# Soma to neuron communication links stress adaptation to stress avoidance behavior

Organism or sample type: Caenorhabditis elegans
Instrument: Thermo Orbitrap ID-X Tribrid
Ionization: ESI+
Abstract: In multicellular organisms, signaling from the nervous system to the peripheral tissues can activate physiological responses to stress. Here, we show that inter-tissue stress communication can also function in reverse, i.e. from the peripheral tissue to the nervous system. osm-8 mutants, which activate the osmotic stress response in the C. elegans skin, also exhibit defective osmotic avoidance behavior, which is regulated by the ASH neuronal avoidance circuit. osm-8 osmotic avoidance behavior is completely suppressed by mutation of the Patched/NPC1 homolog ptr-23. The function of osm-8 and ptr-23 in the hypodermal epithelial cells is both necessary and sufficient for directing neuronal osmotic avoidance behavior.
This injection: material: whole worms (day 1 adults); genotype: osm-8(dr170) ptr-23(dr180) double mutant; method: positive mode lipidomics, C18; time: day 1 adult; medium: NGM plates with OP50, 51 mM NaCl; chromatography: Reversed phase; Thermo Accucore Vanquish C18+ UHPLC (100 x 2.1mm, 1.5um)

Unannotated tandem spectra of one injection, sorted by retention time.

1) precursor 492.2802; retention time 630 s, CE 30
strong (>30%): 102.1274 64.2361 67.1531 281.2690 227.5542 117.9793

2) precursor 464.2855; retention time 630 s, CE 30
strong (>30%): 50.2053 59.7153 189.7625 243.8296 405.4786 74.0962 77.8624 96.2286

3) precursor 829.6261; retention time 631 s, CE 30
strong (>30%): 184.0732 647.5007 146.9816
medium (5-30%): 771.4858 625.5195 185.0774
weak (<5%): 184.0522

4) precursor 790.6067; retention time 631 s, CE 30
strong (>30%): 184.0732
medium (5-30%): 649.5178 365.3062 95.0856 650.5256 732.5555
weak (<5%): 363.2916 121.1016

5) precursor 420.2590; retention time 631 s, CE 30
strong (>30%): 196.5379 74.9804 62.1671 65.5224

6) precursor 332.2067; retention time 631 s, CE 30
strong (>30%): 58.8677 101.8381 74.1456 51.0936 231.0509

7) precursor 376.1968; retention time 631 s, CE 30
strong (>30%): 88.1118 220.5406 145.9005 59.5379 150.5573

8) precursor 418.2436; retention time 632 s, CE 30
strong (>30%): 52.0594 73.9683 66.0317 72.1058 131.1164 61.9937

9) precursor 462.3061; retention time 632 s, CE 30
strong (>30%): 119.0039 227.4518 85.3771 54.5678 104.7615 178.6556

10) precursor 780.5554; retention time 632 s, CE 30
strong (>30%): 184.0731
medium (5-30%): 611.5036 212.1035 497.3135 110.9285

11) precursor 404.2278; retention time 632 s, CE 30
strong (>30%): 88.1118 192.2432 68.9411

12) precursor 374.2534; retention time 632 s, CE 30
strong (>30%): 193.7341 217.5045 96.4577 345.0806 146.5116 125.5494 152.5348 86.9516 83.8192 54.2240 54.1436 74.0304

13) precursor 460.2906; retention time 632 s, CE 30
strong (>30%): 159.0649 122.8549 383.3176 290.2753 194.9626

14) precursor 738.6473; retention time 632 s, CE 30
strong (>30%): 184.0732

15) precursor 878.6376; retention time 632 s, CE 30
strong (>30%): 184.0729
weak (<5%): 113.1131 587.7876

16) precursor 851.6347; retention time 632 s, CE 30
strong (>30%): 184.0732 368.3510 851.6285
medium (5-30%): 651.5333 111.8686 143.8454

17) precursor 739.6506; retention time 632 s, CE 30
strong (>30%): 184.0732
medium (5-30%): 185.0766
weak (<5%): 599.5034

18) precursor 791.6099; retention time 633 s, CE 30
strong (>30%): 146.9816 609.4846 184.0730 733.4751 587.5030
medium (5-30%): 86.0963 650.5253
weak (<5%): 185.0771 95.0854 465.2377 109.1012

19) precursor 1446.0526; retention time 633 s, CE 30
strong (>30%): 184.0730
medium (5-30%): 770.5706

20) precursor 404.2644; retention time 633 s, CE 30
strong (>30%): 88.1120 92.0565 61.0234 60.0222

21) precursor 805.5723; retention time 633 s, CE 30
strong (>30%): 184.0734 146.9819
medium (5-30%): 589.5206 622.4843 505.0847

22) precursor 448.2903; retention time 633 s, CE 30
strong (>30%): 121.3462 88.1123 251.5683 123.5139 78.1476

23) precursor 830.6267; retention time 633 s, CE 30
strong (>30%): 647.5004 146.9816 184.0733 771.4930
medium (5-30%): 625.5189 648.5045 185.0778

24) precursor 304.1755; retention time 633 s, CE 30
strong (>30%): 115.3008 50.3504 64.9016 135.2215 209.4587 238.4314 117.3272

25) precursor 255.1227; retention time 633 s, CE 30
strong (>30%): 69.8905 68.0489 195.1360 111.1189 119.9069

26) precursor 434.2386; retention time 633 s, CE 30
strong (>30%): 390.2971 138.2226 347.2770 227.7812 157.7338 93.8098 328.5625 81.5505 73.6897 85.7246

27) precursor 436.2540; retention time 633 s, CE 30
strong (>30%): 149.0230 291.0618 76.9165 61.0271

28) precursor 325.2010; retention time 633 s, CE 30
strong (>30%): 118.7881 217.6265 51.3237

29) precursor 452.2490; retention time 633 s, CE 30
strong (>30%): 87.0893 254.6179 89.0598 90.6252 153.7637 80.1867 66.7275 203.0044 174.4015

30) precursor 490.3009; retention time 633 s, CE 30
strong (>30%): 53.0823 88.1122 79.1119 74.9719

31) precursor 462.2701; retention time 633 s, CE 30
strong (>30%): 242.9198 53.0067 56.5391

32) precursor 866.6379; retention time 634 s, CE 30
strong (>30%): 184.0733
weak (<5%): 222.2159 844.2990 216.8916

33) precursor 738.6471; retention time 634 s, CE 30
strong (>30%): 184.0732
medium (5-30%): 185.0767 186.0780 599.5024

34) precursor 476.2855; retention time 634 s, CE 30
strong (>30%): 301.2395 189.1270 53.9227 62.9396 181.9235 362.4466

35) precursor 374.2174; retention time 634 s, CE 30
strong (>30%): 104.8019 125.2576 80.4791 101.2194 58.0961 113.2006 261.9217 51.4085 89.7970 75.6665

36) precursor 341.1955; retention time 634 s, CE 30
strong (>30%): 100.4832 183.0041 152.1218 65.7347 75.5654

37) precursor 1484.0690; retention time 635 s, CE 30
strong (>30%): 184.0737
medium (5-30%): 394.0709 695.8726

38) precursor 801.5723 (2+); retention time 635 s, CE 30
strong (>30%): 184.0739 909.4235 608.5017 283.1164 183.2012 929.6461 503.3326 280.5648

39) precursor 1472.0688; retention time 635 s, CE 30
strong (>30%): 184.0731
medium (5-30%): 185.0770

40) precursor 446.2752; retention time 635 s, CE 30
strong (>30%): 74.4684 350.4666 82.6420 114.0451 153.4591 76.3263 84.2297
